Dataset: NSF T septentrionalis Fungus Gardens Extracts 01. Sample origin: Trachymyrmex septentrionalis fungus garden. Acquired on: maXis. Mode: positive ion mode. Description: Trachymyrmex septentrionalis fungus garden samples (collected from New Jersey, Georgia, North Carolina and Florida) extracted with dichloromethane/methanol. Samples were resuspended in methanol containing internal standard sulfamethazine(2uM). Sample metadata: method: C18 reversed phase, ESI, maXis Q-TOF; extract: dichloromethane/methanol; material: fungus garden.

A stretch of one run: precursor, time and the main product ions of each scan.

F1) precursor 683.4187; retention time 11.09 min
very strong: [683.4213]
strong: [239.0546 613.4824]
medium: [195.0899 221.0476 240.0535 241.0716 281.0683 295.1146 403.3473 432.4451 551.3337 606.3738 607.4005 614.4877 681.5887]
weak: [195.0669 213.0676 223.0658 242.0722 252.1987 280.2637 314.1320 335.1507 341.3148 366.3175 379.3336 386.3137 433.2567 550.3031 569.3303 591.3674 608.4346 664.4579 668.6033 681.4846]

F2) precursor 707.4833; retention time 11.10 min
very strong: [639.4965 640.5021 705.5232]
strong: [291.1940 299.0587 317.2753 352.3581 412.3733 470.3472 502.4167 641.5224 645.5192 646.5294 705.3951]
medium: [197.1175 222.0907 261.2572 300.0559 302.0673 309.2795 311.0813 313.2628 322.2750 345.0104 357.0938 366.1463 393.3243 413.3313 452.3314 453.2221 536.3107 564.5049 599.5226 636.5698 704.7098 705.4512]

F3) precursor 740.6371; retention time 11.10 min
very strong: [439.3412 465.3607 466.3668 467.3692 577.5280 705.5953]
strong: [227.1290 239.2354 313.2711 313.2944 322.0138 322.3114 331.1658 339.2941 340.2903 349.3078 359.1517 377.3156 441.3609 459.2643 461.3178 467.3321 503.4947 522.0079 551.5128 578.5203 580.5276 600.5043 613.4696 613.5143 659.5463 686.5464 708.5476 722.5311 737.6046 738.5818]

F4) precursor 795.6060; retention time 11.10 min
very strong: [795.6113]
strong: [791.5732 792.5530]
medium: [195.1035 215.1765 222.0177 257.1396 290.1823 365.1987 366.1482 377.1555 377.2606 399.2258 399.3460 403.2790 408.2500 412.1095 424.2639 446.9839 491.3687 508.3640 513.3423 514.3638 521.4006 563.4998 605.3732 639.4792 679.4507 704.5028 709.4888 751.5555 755.9304 756.5834 791.6320 793.5180 793.6038]

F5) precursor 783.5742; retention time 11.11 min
very strong: [783.5790]
strong: [639.4859]
medium: [184.0778 211.0966 231.1741 233.1794 238.1126 239.2360 272.1343 273.1096 290.1458 292.1539 317.2211 327.2323 336.1446 338.1512 360.2510 378.2631 406.2678 431.4138 474.3842 482.3485 493.3716 502.3168 523.0389 577.5149 578.5307 590.4398 597.4816 628.4976 695.5262 695.9974 749.6727 761.6237 780.6017 781.5388]

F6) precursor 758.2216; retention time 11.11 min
very strong: [299.0613 359.0328 415.0376]
strong: [195.0066 281.0521 285.0103 300.0707 326.9655 341.0127 342.0173 344.9780 355.0682 357.0732 361.0376 416.0431 417.0302 429.0900 505.1029 639.4950 640.5020]
medium: [225.0566 239.0920 240.0920 302.0503 360.0443 360.0938 371.1117 418.9996 421.3287 433.2898 504.1177 576.3538 737.6046 743.5873 755.5845 756.6389]

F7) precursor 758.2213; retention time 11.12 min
very strong: [281.0517 299.0629 359.0270]
strong: [225.0430 239.0958 300.0610 301.0573 341.0158 355.0692 360.0270 415.0368 416.0378 429.0926 639.4955]
medium: [184.0748 195.0011 221.0822 227.0273 241.0904 282.0555 285.0153 326.9728 342.0166 344.0100 345.9757 357.0663 361.0229 375.0780 417.0355 419.9970 431.0854 503.1015 504.1015 505.1122 640.4967 756.5793]

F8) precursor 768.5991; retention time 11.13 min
very strong: [339.2874 424.2677 467.3703 468.3766 734.5925 735.5839]
strong: [197.0784 203.1022 234.1613 248.2454 266.2574 295.2177 340.2901 425.2743 456.3799 469.3766 474.3687 480.3295 489.3625 490.3563 526.3300 575.5118 577.5131 603.5432 604.5507 639.4964 640.5026 680.4914 680.5356 731.6326 732.6266 733.5784 748.5687 750.5853 751.6011 766.5854]

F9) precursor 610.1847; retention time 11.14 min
very strong: [239.0955 285.0111 299.0609 355.0680]
strong: [221.0824 266.9964 281.0517 300.0640 356.0713 358.0712]
medium: [225.0417 227.0475 240.0992 241.0904 253.2544 267.9970 268.9781 279.1569 283.0512 286.0074 287.0118 301.0623 303.0164 341.0211 344.9771 345.9706 357.0731 399.0046 400.9839 401.9987 403.9993 415.0422 416.0384 418.9893 591.2874 607.5298]

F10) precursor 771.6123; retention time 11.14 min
very strong: [771.6062]
strong: [238.0717 313.1452 474.3738 517.3550 639.4913 734.5840 735.5852 750.5964 768.5870 769.6024]
medium: [266.1377 285.0109 294.1258 297.2161 355.0732 356.2192 368.2091 425.2668 473.3266 473.3976 475.3915 489.3579 490.4583 498.3792 512.3655 561.3904 584.4485 631.5775 681.5011 693.5319 736.6060 751.5852 752.5876 767.5291 769.1526]

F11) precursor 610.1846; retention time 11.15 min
very strong: [285.0099 355.0705]
strong: [239.0947 281.0496 299.0619 356.0720 357.0702 400.9828]
medium: [221.0856 222.0863 225.0432 240.0960 266.9984 268.0023 268.9801 282.0480 283.0477 286.0093 287.0081 300.0649 301.0603 303.0205 304.0161 326.9697 344.9784 358.0730 373.0790 374.0794 401.9830 402.9891 415.0399 418.9970 419.9923 420.9899]
weak: [345.9757 416.0390]

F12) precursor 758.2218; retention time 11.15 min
very strong: [299.0621]
strong: [225.0428 239.0935 281.0504 300.0629 341.0196 355.0710 359.0281 360.0308 415.0376 429.0876]
medium: [207.0353 221.0820 240.0969 283.0504 285.0119 301.0589 342.0174 343.0139 344.9714 356.0726 416.0347 417.0342 431.0807 475.0002 503.1053 504.1083 639.5014 640.4907]
weak: [184.0719 223.0645 295.1104 361.0289 373.0839 430.0901]

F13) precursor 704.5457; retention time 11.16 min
very strong: [304.1542 434.3020 462.2835 639.4974]
strong: [286.1408 322.1694 350.1573 351.1639 355.0819 435.2953 463.2760 704.5363]
medium: [176.1566 190.1181 210.1492 217.1278 245.1148 268.1362 269.1351 281.2036 281.2491 344.0295 356.0660 357.0710 470.3524 471.3546 519.3749 532.3645 547.4207 574.4044 591.3859 592.4263 611.5273 640.5035 701.5817 702.6694]

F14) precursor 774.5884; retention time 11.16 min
very strong: [772.6158 774.5933]
strong: [355.0716 685.5128 687.5151 771.6074]
medium: [211.0785 240.1568 257.1031 266.9993 293.2440 338.2826 341.0319 343.0237 353.4312 359.0247 430.0908 443.4358 447.3833 480.3490 489.3580 494.3468 499.3811 512.3604 514.3885 556.4212 575.4225 577.5161 603.5209 613.5000 625.5111 640.4929 641.5109 678.5092 758.6093 771.5061]

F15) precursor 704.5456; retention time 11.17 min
very strong: [304.1537 322.1664 350.1606 434.2842 462.2849 639.4901 704.5494]
strong: [190.1375 211.1298 234.0772 245.1232 262.1785 286.1453 291.1274 296.2287 323.2051 344.2094 351.1646 355.0687 356.0745 357.0603 359.0307 374.0756 416.2783 435.2982 436.3054 445.2972 463.2835 501.3163 546.4149 575.4347 592.4109 640.4959 701.5658 701.6838]
medium: [189.1565]

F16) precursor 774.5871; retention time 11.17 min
very strong: [355.0737 772.6094 774.5933]
strong: [299.0662 359.0301 625.5021 639.5255 640.4992 687.5234 688.5189 771.6108]
medium: [195.0057 196.0199 203.1736 209.0508 264.1179 300.0553 339.2862 343.0058 372.0948 464.3506 481.3674 490.3597 498.3726 514.3650 520.3915 597.4907 604.5489 626.5189 653.4705 672.5153 704.5225 713.6436 733.5170 756.5701 759.6508]

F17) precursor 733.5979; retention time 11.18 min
very strong: [733.6029]
strong: [455.3748 591.5322 701.5807 702.5920]
medium: [187.1350 200.1392 201.1377 223.1237 308.2883 322.3134 456.3921 477.3680 478.3567 521.3898 552.5075 573.4919 592.5383 613.5190 614.4895 731.5730]
weak: [253.0948 270.1503 337.2673 366.1945 392.2768 410.2730 477.2440 477.4057 479.3521 497.2874 559.8355 615.4857 665.5098 713.6021 731.6743]

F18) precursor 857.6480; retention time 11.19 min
very strong: [857.6475]
strong: [281.1375 306.1086 576.5014 801.6146 855.6423]
medium: [269.1360 308.0382 336.2184 355.0711 357.1300 369.2591 431.0930 470.3543 518.2980 585.3815 599.4894 619.4595 620.4031 621.4172 639.5250 649.5651 674.9287 691.4709 701.5082 731.5620 733.5957 734.5923 769.6125 799.6395 800.6043 803.5736 811.4209 854.6992 855.2798 855.5558]

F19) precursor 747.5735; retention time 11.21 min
very strong: [747.5715]
strong: [474.3905 745.5401]
medium: [197.0035 225.1125 247.1653 266.2604 396.8878 446.3638 449.2022 472.3596 475.3872 488.3637 490.3173 491.3168 491.3516 512.3856 519.3671 573.4907 590.4734 597.5145 608.3968 630.5488 631.5496 635.4806 665.5917 685.5650 709.3668 729.6369 733.5201 734.5959 743.5814 744.4518 744.5779 745.4392 745.7171]

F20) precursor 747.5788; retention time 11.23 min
very strong: [747.5753]
strong: [225.1110 474.3787 505.3539 743.5804 744.5779 745.5470]
medium: [173.1285 196.0080 202.1353 283.0828 385.2608 412.3619 430.4343 433.3027 439.1469 463.3666 464.3494 467.3773 469.3716 472.3515 486.3826 489.2222 546.4943 571.5378 578.5196 600.4851 662.5047 692.5125 709.3770 716.0524 733.5278 734.5936 744.5037 744.6255 745.7052]

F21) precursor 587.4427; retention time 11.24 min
very strong: [587.4433]
strong: [307.1992 584.5684]
medium: [283.2691 325.2091 419.2945 425.4246 432.2802 505.3745 527.2576 532.3207 548.2832 585.5083]
weak: [418.4149]

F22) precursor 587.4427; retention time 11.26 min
very strong: [587.4417]
medium: [306.0691 309.1189 331.2294 488.4794 529.5013]
weak: [251.1299 307.2070 337.0990 445.3123 487.3761 495.1665 529.3131 537.5502 537.9880 549.4798 568.3254 584.5031 585.6187]

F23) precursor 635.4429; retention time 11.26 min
very strong: [635.4423]
medium: [189.1640 228.1101 243.1288 299.0661 319.2959 382.2602 405.0318 405.2500 521.3830 561.5167 575.4483 578.3685 579.3679 591.3632 598.5257 620.4179 622.4282 633.4073]
weak: [356.0601 373.2567 404.2437 417.2721 454.4119 515.4277 580.3799 581.3876 603.3975 614.4641 621.4216 632.5920]

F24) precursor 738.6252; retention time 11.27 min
very strong: [313.2772 377.3204 439.3345 455.3684 465.3541 577.5254]
strong: [217.1919 239.2386 249.1707 258.2310 271.1613 328.1891 339.2899 359.0302 359.1926 368.3704 378.3192 389.3598 393.3450 440.3449 459.1015 466.3655 481.3828 552.3453 564.3693 578.5228 599.5144 618.5577 621.4595 639.3821 703.5817 704.5770 735.4565 735.6031 736.6177 738.6185]

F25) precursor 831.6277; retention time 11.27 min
very strong: [831.6330]
strong: [210.1537 481.3868 774.5870]
medium: [217.1060 255.1104 277.2171 281.1382 403.1660 408.3507 453.2873 462.1637 503.3721 504.3791 535.3768 568.3749 575.4015 577.5120 579.5204 589.4374 616.4322 687.4907 705.5096 734.4991 761.6176 761.7711 771.6288 793.3364 802.7098 815.6169 817.5819 827.5939 828.7003 828.9701 829.6066 829.6533]

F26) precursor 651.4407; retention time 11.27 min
very strong: [651.4390]
strong: [480.2725 616.6130 649.3852]
medium: [237.2184 364.3609 365.3746 373.1746 383.2702 419.3010 453.3257 469.3692 539.2970 564.3998 572.1688 587.4441 593.4684 604.5544 635.4333 641.2562 648.6299 649.4336 649.4806 649.6127 649.6541]
weak: [523.4496]

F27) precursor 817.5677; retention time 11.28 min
very strong: [759.6197]
strong: [760.6099 761.6196 815.6211]
medium: [233.1736 324.2077 324.2982 362.2325 365.2137 367.2399 371.7415 477.3454 486.0306 503.3808 507.4008 516.3207 520.4218 532.3585 553.2805 563.3712 573.3814 590.5151 598.4795 599.5007 749.4941 750.0139 762.5156 764.5938 799.5714 813.6113 813.6753 814.6146 814.6779 815.1163 815.3207 816.0112]

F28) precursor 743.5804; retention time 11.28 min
very strong: [743.5814]
medium: [433.3157 461.3237 487.3387 488.3451 577.5258 599.5002 741.5022]
weak: [167.0690 179.0351 184.0738 189.1228 232.1280 233.1929 271.0959 335.2164 377.3268 415.1513 424.3577 466.3582 469.3714 497.3827 523.4760 524.3235 561.4099 579.5146 579.5555 600.5038 602.4327 605.4599 613.4881 616.4475 657.4667 727.5276 740.8702 741.5898]

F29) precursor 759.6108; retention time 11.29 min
very strong: [759.6122]
medium: [195.0049 240.2431 281.0491 299.0641 300.0588 301.0596 415.0417 475.0039 477.3629 503.3703 577.5157 578.5297 599.5085 757.6057]
weak: [184.0724 184.0955 208.0390 225.0399 239.1107 240.0955 286.0052 340.2942 341.0178 344.9791 345.9883 355.0645 416.0345 432.3329 456.3904 478.3658 481.4051 617.5328 679.4670 756.5036 757.5367]

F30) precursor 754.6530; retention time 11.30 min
very strong: [734.5853 735.6008]
strong: [313.2728 339.2849 455.3750 474.3861 475.3827 481.3886 577.5197 578.5200 751.5895]
medium: [239.2328 239.2577 240.2440 265.2556 285.0073 314.2751 338.2828 340.3045 342.2143 359.0345 360.0431 456.3704 457.3719 482.3911 513.3644 513.3909 563.5170 565.3751 610.3723 627.5147 736.5937 750.5756 751.5105 752.5959 754.6506]

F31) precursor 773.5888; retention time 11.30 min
very strong: [773.5903]
medium: [212.1494 225.1060 355.0743 374.0850 475.3818 496.3736 497.3887 498.3704 512.3558 517.3559 549.4861 577.5247 579.5244 594.4504 603.5294 685.5007 687.5120 688.5331 739.4086 751.6005 770.5920 771.5752]
weak: [223.0604 226.1145 320.2286 355.1291 371.0981 391.2793 516.3353 549.5287 574.3972 631.8542 725.6155 742.5725 769.6021]

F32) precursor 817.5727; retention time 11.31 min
very strong: [759.6148]
strong: [760.6139 813.6318 814.6301]
medium: [247.1664 252.0552 265.2569 334.2762 339.2876 341.1953 392.2408 411.2833 431.3165 438.3197 467.3555 477.3430 478.3543 481.3858 500.3837 503.3790 559.3756 559.3997 571.3375 577.5179 599.5034 607.3907 639.4077 667.0259 727.5767 759.7015 777.5308 779.5512 783.5817 815.0720 815.5060 815.5991]

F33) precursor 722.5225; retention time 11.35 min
very strong: [551.3287 607.3909 685.4385]
strong: [495.2657 496.2672 552.3293 608.3895]
medium: [439.2033 663.4540 664.4516 686.4402]
weak: [665.4651]

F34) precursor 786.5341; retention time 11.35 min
very strong: [551.3279 607.3900 608.3896]
strong: [495.2628 496.2768 552.3383 663.4501 664.4552 783.5646]
medium: [263.2303 376.2369 439.2044 495.3901 503.3731 504.3524 511.3614 551.3924 589.5254 591.5345 601.5276 609.3864 615.4814 663.3810 663.5114 664.3225 665.4723 666.4562 667.3180 688.4887 697.5363 701.4737 702.4853 731.5645 734.0350 751.5936 784.1109]

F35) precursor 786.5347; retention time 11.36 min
very strong: [495.2649 551.3310 607.3901 663.4550]
strong: [496.2706 552.3321 608.3956 609.3891 664.4612 784.5838]
medium: [291.0733 332.1669 350.2258 389.2341 411.1480 439.2035 498.2852 503.3845 529.3395 531.3838 547.8954 550.0786 553.3417 584.1813 585.4450 614.4796 660.5176 665.4639 665.5096 669.5912 681.5463 701.4804 767.3721 783.6256 783.8997 784.5109]

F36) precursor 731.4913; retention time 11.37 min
very strong: [687.4430]
strong: [495.2696 552.3256 607.4020 664.4484 686.4412 688.4531 701.5894]
medium: [217.1557 236.1476 313.2818 331.0871 371.2153 405.3647 423.3633 434.3305 476.3374 495.3247 551.3348 592.5410 608.3962 616.0305 619.5370 647.4163 663.4358 667.7927 668.5319 672.5912 685.4459 687.5350 687.6828 691.4117 702.5874 721.3732 728.5894 729.5676]

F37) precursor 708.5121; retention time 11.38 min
very strong: [551.3268 607.3959 608.3927]
strong: [255.2214 495.2717 552.3279 664.4612]
medium: [262.1343 349.3529 350.1620 357.0726 363.1779 383.1456 414.3489 439.2227 442.0746 453.2096 457.2310 470.1756 496.2684 496.2889 499.2880 517.2949 549.0837 551.3967 553.3421 591.4669 591.5308 601.3196 623.5485 663.4638 670.4620 686.5023 687.4393 688.4437 706.4482]

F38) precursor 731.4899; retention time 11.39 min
very strong: [687.4418 701.5768]
strong: [405.3478 551.3280 552.3411 607.3913 686.4308 688.4434 702.5864]
medium: [329.2865 353.2825 363.1619 394.2650 406.3638 423.4039 424.3727 469.3187 480.3601 495.2684 498.3862 499.3675 553.3274 559.5161 576.0786 592.5259 608.4354 613.4761 663.4559 685.4294 688.5259 703.5993 704.4561 705.4493 709.5819 728.4860 728.5955]

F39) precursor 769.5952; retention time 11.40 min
very strong: [769.5990]
strong: [474.3866 734.5997 750.5891]
medium: [195.0092 349.0302 445.2737 456.3593 469.3447 475.3848 486.2455 487.3399 488.3468 512.3602 540.3256 599.5046 603.5453 604.5383 608.3830 611.4023 627.8793 640.4859 645.5288 651.0001 664.4673 668.5016 680.5186 685.5223 710.4968 712.5618 732.5635 735.5860 751.5957 752.5961 766.5930 767.8906]

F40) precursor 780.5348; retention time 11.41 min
very strong: [551.3251 607.3868]
strong: [184.0755 210.1890 299.0632 302.0530 339.2940 340.2938 481.3866 495.2623 552.3209 603.5370 608.3846 663.4537 664.4547 665.4683 742.5056 761.6232 776.6012 777.6002]
medium: [234.1845 261.2192 268.9772 272.1367 281.0497 355.0615 355.0991 356.0721 372.1158 373.0933 467.3660 482.4249 506.3786 717.5845 751.8621 758.6053]
